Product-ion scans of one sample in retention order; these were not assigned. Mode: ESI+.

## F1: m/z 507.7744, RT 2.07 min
m/z;Relative intensity
70.0667;14
110.0721;17
191.0834;19
217.1169;100
235.1195;22
237.1207;23
238.1328;13
266.1247;35
267.1265;13
300.1460;17
314.1715;48
328.1816;13
345.1647;30
346.1530;19
363.1766;36
473.2294;15
474.2110;36
475.2091;14

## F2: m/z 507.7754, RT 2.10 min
m/z;Relative intensity
155.0947;23
191.0817;18
208.1101;16
217.1193;100
235.1238;13
237.1167;14
246.1223;18
249.0989;17
266.1274;45
314.1718;76
345.1688;23
346.1589;16
363.1797;33
446.2172;13
473.2213;28
474.2097;50
475.2139;16
491.2378;13

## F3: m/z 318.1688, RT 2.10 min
m/z;Relative intensity
70.0677;23
84.0796;17
102.0921;14
120.0820;24
125.0701;30
153.1025;27
181.1032;23
188.0665;12
199.1157;10
203.1229;12
226.1548;15
227.1183;70
228.1232;18
240.1139;10
244.1707;49
282.1600;13
300.1737;100
301.1684;36

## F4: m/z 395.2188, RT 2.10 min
m/z;Relative intensity
70.0657;23
110.0730;57
155.0936;64
185.0975;17
199.1103;26
217.1126;43
218.1222;15
221.1005;25
247.0876;17
249.1001;47
250.0958;20
252.1734;18
266.1259;100
276.1796;16
324.1078;15
328.1406;16
345.1627;18
347.1537;17

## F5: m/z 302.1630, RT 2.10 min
m/z;Relative intensity
70.0665;34
72.0807;20
84.0445;27
86.0994;12
130.0505;38
136.0753;100
137.0835;11
147.0777;34
158.0829;12
169.1332;63
170.1330;21
197.1243;46
217.1067;12
227.0955;34
233.1285;72
234.1357;39
244.1328;12
261.1244;18

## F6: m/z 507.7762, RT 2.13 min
m/z;Relative intensity
110.0733;15
155.0935;17
181.0969;11
191.0876;15
208.1060;14
217.1187;100
218.1250;11
237.1135;11
246.1280;10
266.1240;30
314.1735;82
327.1559;10
345.1654;22
346.1549;17
363.1784;41
473.2302;19
474.2118;36
491.2361;16

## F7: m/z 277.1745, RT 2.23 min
m/z;Relative intensity
70.0676;100
84.0445;18
86.0999;34
98.0584;21
130.0515;21
147.0764;27
167.1531;21
169.1348;21
183.1511;84
184.1573;11
197.1291;29
211.1467;48
212.1469;22
215.0828;11
227.1031;28
241.1521;11
244.1279;37
264.2068;36

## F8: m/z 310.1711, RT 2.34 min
m/z;Relative intensity
70.0670;53
83.0658;8
84.0823;17
104.0529;20
120.0820;35
129.0986;8
130.0889;15
147.1141;71
204.1024;9
209.1305;11
211.0912;15
217.1335;38
226.1543;25
227.1389;16
244.1652;100
245.1273;27
282.1033;14
300.1667;44

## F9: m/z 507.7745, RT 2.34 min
m/z;Relative intensity
155.0950;16
181.0952;16
191.0806;21
208.1072;16
217.1208;100
227.1168;14
237.1197;23
266.1260;32
296.1266;13
314.1710;45
315.1704;14
328.1632;15
345.1580;19
346.1546;16
363.1776;41
392.1587;13
473.2303;16
474.2046;36

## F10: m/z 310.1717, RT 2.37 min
m/z;Relative intensity
70.0685;13
84.0846;10
104.0566;15
120.0820;19
129.1033;6
130.0882;16
147.1160;28
153.0715;4
181.0969;7
184.1102;4
209.1281;7
211.0914;6
217.1348;55
218.1395;9
226.1589;7
244.1665;100
245.1648;20
300.1671;18

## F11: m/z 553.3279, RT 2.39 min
m/z;Relative intensity
86.0961;13
147.0816;12
167.0840;9
183.1472;19
184.1069;16
211.1431;31
212.1042;36
229.1553;100
230.1506;16
244.1304;65
267.1304;13
308.1585;12
309.1527;13
325.1841;17
326.1854;8
343.1977;28
423.2216;9
440.2478;21

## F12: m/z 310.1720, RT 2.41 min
m/z;Relative intensity
70.0680;33
84.0816;11
104.0537;18
120.0839;44
121.0915;5
125.0740;7
129.1040;21
130.0865;16
147.1125;44
152.0665;7
217.1345;63
218.1370;10
226.1551;17
227.1433;5
244.1656;100
245.1614;16
300.1703;21
301.1761;5

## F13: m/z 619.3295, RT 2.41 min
m/z;Relative intensity
104.0552;10
147.1157;20
201.1064;11
202.1311;8
217.1339;17
229.1018;27
231.1128;14
244.1655;100
245.1579;16
358.1537;16
373.0934;7
376.1749;26
391.2393;13
392.2414;9
401.4630;7
474.2378;8
488.2838;20
619.3299;26

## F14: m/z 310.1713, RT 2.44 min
m/z;Relative intensity
70.0685;21
84.0826;27
104.0568;21
115.0938;8
120.0820;54
130.0920;23
131.0845;11
147.1143;52
158.0990;14
190.1264;8
217.1351;100
218.1354;15
226.1552;21
229.0923;7
244.1673;95
245.1670;35
300.1717;20
301.1755;11

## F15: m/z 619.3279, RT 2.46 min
m/z;Relative intensity
120.0838;18
181.0967;16
201.1140;37
217.1193;20
226.1495;24
233.1275;13
244.1643;100
341.1831;18
353.1752;16
360.1973;14
376.1706;35
377.2545;15
378.1552;14
387.1487;16
418.6555;17
423.2196;15
440.2434;14
593.2198;15

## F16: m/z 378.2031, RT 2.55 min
m/z;Relative intensity
70.0675;29
86.0972;30
125.0741;12
139.0882;16
150.0532;9
157.0658;20
167.0806;93
175.0715;19
183.1536;11
184.1061;21
195.0745;17
201.1305;10
203.0693;22
212.1056;45
229.1555;100
239.1330;11
263.1384;10
309.1483;36

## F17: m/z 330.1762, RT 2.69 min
m/z;Relative intensity
70.0664;55
120.0825;80
137.0714;18
141.1036;93
169.0973;100
170.0996;21
183.1176;35
199.1150;33
217.1318;65
218.1355;20
225.1173;24
227.1073;17
229.1190;14
245.1268;32
270.1599;42
271.1592;15
279.1453;15
298.1541;62

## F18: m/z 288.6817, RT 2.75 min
m/z;Relative intensity
70.0676;23
86.0995;5
95.0612;13
110.0737;95
111.0760;13
116.0722;21
120.0781;5
148.1075;5
176.0278;5
178.1344;100
179.1306;9
190.0822;5
192.1529;5
206.1306;9
223.1576;89
224.1606;8
234.1295;8
251.1513;19

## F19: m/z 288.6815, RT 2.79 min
m/z;Relative intensity
70.0690;8
95.0604;13
110.0722;100
111.0758;9
116.0738;8
119.0590;6
133.0511;5
138.0601;5
172.0671;5
178.1350;96
179.1296;13
206.1293;13
221.1543;5
223.1556;55
224.1598;9
251.1526;28
252.1528;5
262.9442;6

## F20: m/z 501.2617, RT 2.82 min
m/z;Relative intensity
120.0820;8
136.0750;20
155.0814;22
183.1501;36
213.0876;18
217.1352;18
229.0952;19
230.1138;100
231.1206;9
233.1292;15
240.1733;11
245.1257;9
252.1349;9
261.1240;16
301.1914;10
302.1622;8
337.2229;28
365.2204;8

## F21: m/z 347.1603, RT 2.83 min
m/z;Relative intensity
91.0544;52
119.0461;26
136.0775;49
196.0760;19
207.0787;18
214.0877;20
257.1134;20
258.1143;18
259.1326;22
272.1353;100
276.1221;24
278.1239;19
296.1302;22
300.1403;28
301.1399;43
310.1492;71
319.1559;24
332.6581;18

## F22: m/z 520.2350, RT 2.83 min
m/z;Relative intensity
272.1348;30
289.1209;17
310.1493;15
337.1532;17
338.6684;21
372.6691;15
391.6827;53
392.1833;38
394.1899;34
394.6928;29
422.2043;22
430.1808;18
463.2113;25
475.7284;100
476.2330;46
476.7323;22
477.2393;15
511.7202;19

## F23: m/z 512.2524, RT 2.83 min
m/z;Relative intensity
91.0532;21
136.0750;72
137.0763;23
147.0521;15
156.0777;17
217.1285;100
230.1133;20
233.1236;34
252.1021;19
284.1168;15
359.2011;55
383.6944;14
386.2081;20
394.1908;41
423.7174;16
501.2804;18
502.2595;17
503.2537;14

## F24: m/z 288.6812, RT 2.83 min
m/z;Relative intensity
70.0686;7
93.0498;7
108.0789;9
110.0744;100
115.1279;8
116.0736;27
138.1006;6
151.0621;8
155.0759;7
161.1024;7
178.1339;35
183.1474;7
206.1381;7
210.8966;8
223.1539;34
225.0579;7
251.1544;11
279.1027;9

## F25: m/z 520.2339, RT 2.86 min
m/z;Relative intensity
136.0750;24
301.1475;24
310.1414;21
346.1778;17
346.6530;17
381.6748;29
391.6841;48
392.1818;20
394.1941;33
422.6927;16
430.1794;19
463.2098;32
475.7279;100
476.2309;58
476.7328;19
489.2071;20
511.7213;25
512.2264;20

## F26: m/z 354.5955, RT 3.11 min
m/z;Relative intensity
170.0581;10
179.0558;17
190.0646;11
196.0961;17
198.0916;12
206.0715;100
207.0733;10
208.0736;12
212.9101;10
225.0770;14
230.9384;14
253.0445;11
255.0414;21
258.0577;13
268.0439;10
273.0577;15
281.0229;10
298.0511;48

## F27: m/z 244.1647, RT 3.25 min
m/z;Relative intensity
127.0548;12
155.0521;20
156.0746;10
158.0587;11
159.0690;100
160.0804;10
172.0772;60
174.0544;9
177.0270;17
184.0814;13
188.0715;16
196.0871;9
212.1080;12
214.1115;19
238.0341;15
242.1566;12

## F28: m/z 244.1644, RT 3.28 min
m/z;Relative intensity
104.0486;8
146.0590;8
156.0855;17
158.0587;11
159.0706;52
171.0402;8
172.0769;21
173.0779;8
174.0724;8
175.0649;7
177.9016;12
184.0795;19
186.0867;11
198.0903;8
216.1026;9
231.9565;9
242.1625;8
244.1683;100

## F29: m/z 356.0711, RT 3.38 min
m/z;Relative intensity
179.0610;43
180.0565;7
181.0858;9
197.0761;7
207.0562;84
208.0542;10
219.0312;10
225.0687;27
232.9477;5
237.0342;21
253.0456;17
255.0426;27
262.0483;8
273.0563;100
274.0592;28
291.0727;13
317.0412;9
353.1145;5

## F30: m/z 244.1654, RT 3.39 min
m/z;Relative intensity
146.0589;27
158.0586;15
159.0680;100
162.0634;15
171.0735;13
172.0783;54
174.0834;14
175.0564;28
179.0568;31
184.0792;30
185.0799;21
198.0914;12
202.0855;15
208.9294;22
219.0265;19
224.1024;12
226.1203;13
242.1525;42

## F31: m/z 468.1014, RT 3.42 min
m/z;Relative intensity
179.0615;12
207.0572;48
208.0580;8
219.0233;8
225.0674;38
226.0720;7
237.0342;12
244.0383;11
244.1680;5
247.0493;100
253.0463;66
255.0442;13
262.0509;20
273.0557;44
274.0550;7
281.0245;5
299.0294;5
317.0446;5

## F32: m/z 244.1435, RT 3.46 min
m/z;Relative intensity
130.0668;18
145.0497;10
158.0586;49
159.0682;100
160.0729;15
162.0533;9
172.0777;76
173.0774;9
174.0575;10
175.0656;21
176.0699;12
183.0685;12
184.0775;14
185.0885;12
186.0576;11
211.1000;9
212.1060;28
242.1592;14

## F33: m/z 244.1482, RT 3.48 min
m/z;Relative intensity
132.0330;6
158.0642;14
159.0685;100
160.0682;14
162.0501;10
172.0747;39
175.0612;10
176.9039;13
183.0649;9
184.0749;17
185.0816;6
186.0858;11
197.0913;6
212.1055;14
230.9284;6
232.9573;7
239.9356;7
242.1524;12

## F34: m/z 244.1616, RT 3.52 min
m/z;Relative intensity
130.0636;16
144.0402;5
145.0517;7
152.0430;6
156.0838;6
158.0660;8
159.0678;100
162.0503;6
167.0706;7
172.0764;26
173.0821;20
175.0566;12
183.0710;10
184.0764;38
185.0841;18
194.9463;6
212.1049;11
242.1601;11

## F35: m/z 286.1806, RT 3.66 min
m/z;Relative intensity
102.0945;9
116.0530;10
159.0731;30
162.0562;11
163.9464;12
172.0727;24
176.0572;10
178.9319;11
184.0759;36
186.0605;12
195.0977;10
197.0792;17
198.0919;22
216.0984;10
260.9534;9
268.1632;12
270.1850;100
286.1794;85

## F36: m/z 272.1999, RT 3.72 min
m/z;Relative intensity
106.0673;5
146.0591;4
147.0699;4
159.0672;50
168.0773;9
172.0777;25
173.0852;10
174.0797;4
176.0657;5
184.0739;33
185.0867;29
186.0893;17
187.0973;4
191.8085;5
223.9404;5
228.1378;5
270.1830;47
272.2007;100

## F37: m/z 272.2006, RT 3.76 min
m/z;Relative intensity
81.0681;4
117.0715;3
159.0688;39
160.0686;6
172.0762;32
175.0593;6
176.0702;6
183.1895;3
184.0773;25
185.0840;8
186.0888;7
198.0908;9
210.9800;3
211.0541;3
214.1168;3
268.1693;3
270.1878;45
272.2013;100

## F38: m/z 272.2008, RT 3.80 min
m/z;Relative intensity
118.0736;3
131.0809;3
158.0612;3
159.0689;51
160.0706;15
161.0457;2
162.0567;4
172.0759;20
173.0831;6
184.0752;38
185.0832;17
186.0891;9
196.0782;3
198.0876;3
199.1028;4
230.0674;2
270.1841;40
272.2011;100

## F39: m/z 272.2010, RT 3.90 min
m/z;Relative intensity
125.0722;1
130.0680;1
145.0463;2
159.0678;28
160.0720;6
168.0860;2
172.0757;15
173.0816;3
184.0744;33
185.0832;13
186.0908;6
187.0889;2
198.0910;3
200.9270;1
221.9318;2
238.9195;1
270.1862;27
272.2006;100

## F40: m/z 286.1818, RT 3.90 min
m/z;Relative intensity
158.0639;25
159.0689;80
160.0789;22
162.0576;40
172.0751;38
173.0967;22
174.0566;21
175.0646;23
183.0723;51
184.0752;91
185.0822;23
186.0835;33
187.0394;16
198.0916;92
200.0696;21
202.0852;22
270.1876;27
286.1791;100

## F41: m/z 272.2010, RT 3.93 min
m/z;Relative intensity
159.0675;33
160.0733;4
162.0571;3
168.0826;3
172.0776;16
173.0828;3
175.0641;4
184.0747;17
185.0832;13
186.0903;6
198.0872;3
199.0944;4
239.9254;2
270.1853;46
272.2017;100

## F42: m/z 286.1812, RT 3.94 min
m/z;Relative intensity
146.0675;14
155.0596;10
156.0851;14
158.0663;12
159.0674;76
162.0579;18
172.0723;19
174.0581;11
175.0645;10
183.0609;13
184.0728;33
185.0796;17
186.0875;27
198.0923;54
199.0990;21
202.0793;11
240.1372;15
286.1803;100

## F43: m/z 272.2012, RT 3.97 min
m/z;Relative intensity
146.0588;2
155.0439;2
158.0624;3
159.0687;40
160.0708;3
168.0790;3
172.0773;22
173.0840;4
175.0612;4
184.0762;31
185.0840;15
186.0900;10
198.0898;6
270.1853;29
272.2014;100

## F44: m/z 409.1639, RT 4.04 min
m/z;Relative intensity
105.0675;11
129.0237;7
130.0611;8
138.0826;6
147.0389;11
150.0686;4
166.0422;7
200.0429;5
209.0399;5
211.1464;4
229.9899;4
272.9708;7
289.1154;5
294.9648;6
298.1041;5
325.1595;4
327.8893;7
409.1641;100

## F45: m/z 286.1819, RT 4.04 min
m/z;Relative intensity
146.0598;14
158.0571;14
159.0691;58
160.0748;10
162.0557;20
170.0641;8
172.0779;17
174.0568;14
175.0632;19
184.0745;23
185.0794;15
186.0952;27
198.0898;27
199.0961;13
212.1069;13
242.1525;9
284.2001;8
286.1788;100

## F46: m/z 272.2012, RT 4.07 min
m/z;Relative intensity
156.0764;1
158.0619;2
159.0686;36
160.0726;3
162.0562;3
168.0829;5
171.0591;2
172.0750;20
173.0832;2
175.0645;3
184.0752;24
185.0833;12
186.0900;6
198.0932;2
199.0952;2
214.1276;2
270.1866;34
272.2008;100

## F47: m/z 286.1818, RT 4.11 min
m/z;Relative intensity
158.0605;18
159.0690;66
160.0741;11
162.0515;21
168.0829;10
171.0666;11
172.0780;18
175.0604;20
183.0708;16
184.0760;48
185.0806;10
186.0690;12
188.0731;13
198.0928;46
199.0991;12
212.1046;13
240.1392;9
286.1797;100

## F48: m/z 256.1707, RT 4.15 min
m/z;Relative intensity
94.9839;11
120.0483;11
142.0652;10
146.0563;29
147.0671;25
159.0668;50
168.0850;17
172.0750;33
173.0838;20
174.0539;17
175.0648;100
184.0728;38
186.0601;59
198.0910;19
199.0995;11
202.0903;24
248.9338;14
256.1681;40

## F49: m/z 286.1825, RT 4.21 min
m/z;Relative intensity
145.0521;9
156.0793;8
158.0603;17
159.0677;62
160.0742;9
162.0538;19
172.0783;23
174.0551;14
175.0614;15
183.0680;18
184.0760;53
185.0831;17
186.0654;13
188.0713;7
198.0925;69
199.0960;13
240.1380;10
286.1818;100

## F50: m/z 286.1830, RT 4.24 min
m/z;Relative intensity
156.0800;7
158.0607;13
159.0685;50
160.0732;7
162.0556;15
172.0762;25
174.0557;9
183.0672;18
184.0767;49
185.0802;16
186.0799;10
198.0925;70
199.0969;14
200.0773;7
226.1250;10
240.1407;8
284.1999;7
286.1805;100

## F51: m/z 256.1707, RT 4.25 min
m/z;Relative intensity
130.0642;4
146.0620;11
147.0677;8
159.0706;100
160.0747;23
168.0836;9
172.0749;78
173.0814;12
175.0620;32
184.0772;49
185.0842;28
186.0571;52
187.1024;4
188.0705;8
199.0972;5
214.0738;5
234.9363;4
256.1725;30

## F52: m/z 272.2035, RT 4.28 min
m/z;Relative intensity
159.0693;43
160.0721;4
168.0800;3
172.0765;23
173.0824;5
184.0765;26
185.0832;13
186.0904;6
198.0900;2
270.1867;39
272.2031;100

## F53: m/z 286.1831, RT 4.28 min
m/z;Relative intensity
158.0611;11
159.0693;50
160.0728;9
162.0561;16
172.0754;28
175.0659;9
176.0691;5
183.0676;12
184.0746;42
185.0819;18
186.0827;13
188.0678;6
198.0913;59
199.0936;6
212.1062;6
240.1373;5
284.2009;5
286.1821;100

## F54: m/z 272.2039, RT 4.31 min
m/z;Relative intensity
159.0688;42
160.0723;4
168.0815;2
172.0764;20
173.0804;5
175.0640;2
184.0768;23
185.0822;12
186.0892;5
198.0929;2
270.1868;34
272.2026;100

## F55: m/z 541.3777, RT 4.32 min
m/z;Relative intensity
270.1863;100
271.1859;16
272.1999;67
273.2116;9
284.2037;5
453.9557;4

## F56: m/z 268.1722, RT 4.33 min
m/z;Relative intensity
159.0686;33
168.0821;12
172.0773;20
184.0763;100
185.0838;35
186.0903;10
198.0933;7

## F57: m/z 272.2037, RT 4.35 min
m/z;Relative intensity
159.0692;36
160.0726;4
168.0814;2
172.0762;19
173.0814;4
184.0771;25
185.0833;12
186.0887;6
198.0908;2
270.1870;35
272.2025;100

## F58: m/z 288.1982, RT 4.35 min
m/z;Relative intensity
158.0611;8
159.0689;49
160.0720;8
162.0549;11
172.0762;22
175.0641;9
183.0689;4
184.0764;16
185.0831;5
186.0872;10
198.0918;15
199.0980;6
200.1024;3
212.1086;4
226.1231;3
270.1887;3
286.1813;33
288.1980;100

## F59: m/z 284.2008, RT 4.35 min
m/z;Relative intensity
146.0590;14
158.0630;25
159.0668;65
160.0775;19
162.0544;21
172.0768;56
174.0552;12
175.0620;20
176.0695;22
183.0709;42
184.0769;73
185.0830;26
186.0585;31
188.0716;18
198.0919;100
212.1071;21
240.1407;18
284.2015;46

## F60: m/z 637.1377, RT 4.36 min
m/z;Relative intensity
156.9626;16
175.0654;43
203.0925;13
258.1495;12
260.1642;38
261.1589;15
294.9427;34
307.0217;34
333.9917;19
334.9904;13
350.1143;24
490.0945;17
492.2417;15
534.0828;27
536.0905;100
537.1024;28
538.0924;13
577.6972;14

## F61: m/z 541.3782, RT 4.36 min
m/z;Relative intensity
270.1858;80
271.1915;9
272.2017;100
273.2049;13

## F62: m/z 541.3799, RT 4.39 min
m/z;Relative intensity
270.1865;100
271.1877;14
272.2020;83
273.2078;10

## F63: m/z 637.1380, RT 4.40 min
m/z;Relative intensity
175.0624;23
231.0449;8
260.1673;41
276.9305;14
284.9687;8
288.9994;9
294.9417;65
295.9401;8
307.0100;8
312.9549;9
314.0836;10
333.9922;17
349.1492;12
526.1830;13
536.0815;100
537.0863;26
538.0930;9
570.7786;9

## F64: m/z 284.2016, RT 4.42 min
m/z;Relative intensity
158.0616;18
159.0698;62
160.0740;12
162.0546;20
172.0755;51
174.0595;11
175.0630;23
176.0704;10
183.0674;35
184.0763;69
185.0841;26
188.0706;13
198.0923;100
199.0966;17
212.1093;20
226.1274;15
240.1410;16
284.2016;17

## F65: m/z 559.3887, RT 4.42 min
m/z;Relative intensity
173.0803;4
270.1844;88
271.1840;21
272.2013;100
273.2032;34
274.2029;5
286.1827;54
287.1838;18
288.0359;4
288.1962;75
289.1968;16
290.1949;6
292.1613;4
505.3103;4

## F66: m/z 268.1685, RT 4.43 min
m/z;Relative intensity
159.0689;46
168.0828;8
172.0764;28
184.0766;100
185.0837;41
186.0912;12
198.0928;13

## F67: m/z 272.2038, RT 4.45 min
m/z;Relative intensity
158.0611;2
159.0695;38
160.0729;4
168.0819;2
172.0762;20
173.0813;4
175.0635;2
184.0770;23
185.0832;11
186.0914;4
198.0912;3
270.1869;33
272.2029;100

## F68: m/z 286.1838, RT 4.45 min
m/z;Relative intensity
146.0602;8
158.0609;17
159.0686;66
160.0721;6
162.0558;21
172.0764;29
174.0567;7
175.0625;11
183.0686;12
184.0765;51
185.0823;11
186.0843;12
198.0924;68
199.0947;8
212.1088;8
240.1380;6
284.2003;6
286.1822;100

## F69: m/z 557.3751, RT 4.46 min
m/z;Relative intensity
184.0752;5
185.0841;5
270.1866;100
271.1887;21
272.2009;74
273.2119;7
284.2040;6
286.1816;89
287.1869;14
288.1985;28
289.1967;10
298.2222;7

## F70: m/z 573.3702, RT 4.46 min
m/z;Relative intensity
284.1941;5
286.1802;100
287.1829;26
288.1971;25
289.1969;11
415.2441;4

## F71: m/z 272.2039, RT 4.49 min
m/z;Relative intensity
159.0691;35
160.0728;4
168.0809;2
172.0765;22
173.0809;5
175.0618;2
184.0767;23
185.0829;11
186.0898;5
198.0914;2
270.1875;33
272.2028;100

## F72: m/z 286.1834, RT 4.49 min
m/z;Relative intensity
158.0613;15
159.0685;100
160.0719;10
162.0562;32
172.0756;36
175.0644;22
176.0698;11
183.0683;14
184.0761;47
185.0835;13
186.0867;24
188.0712;8
198.0913;64
199.0948;10
212.1073;7
240.1373;8
284.2012;14
286.1820;96

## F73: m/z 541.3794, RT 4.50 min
m/z;Relative intensity
270.1879;100
271.1922;15
272.2005;84
273.2074;9

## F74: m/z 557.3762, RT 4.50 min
m/z;Relative intensity
163.0578;7
211.0815;6
211.1463;6
270.1862;85
271.1847;20
272.2026;100
273.2035;29
275.2502;7
284.2033;27
285.2088;5
286.1759;34
288.1970;61
289.2000;21
295.0085;6
298.2171;5
311.2092;5
345.3716;7
347.0202;5

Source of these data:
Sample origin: Pseudomonas aeruginosa
Instrument: microTOF LC
Study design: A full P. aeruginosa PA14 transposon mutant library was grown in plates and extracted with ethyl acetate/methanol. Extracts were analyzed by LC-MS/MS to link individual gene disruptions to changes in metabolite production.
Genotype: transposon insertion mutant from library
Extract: ethyl acetate/methanol
Strain: PA14
Dataset: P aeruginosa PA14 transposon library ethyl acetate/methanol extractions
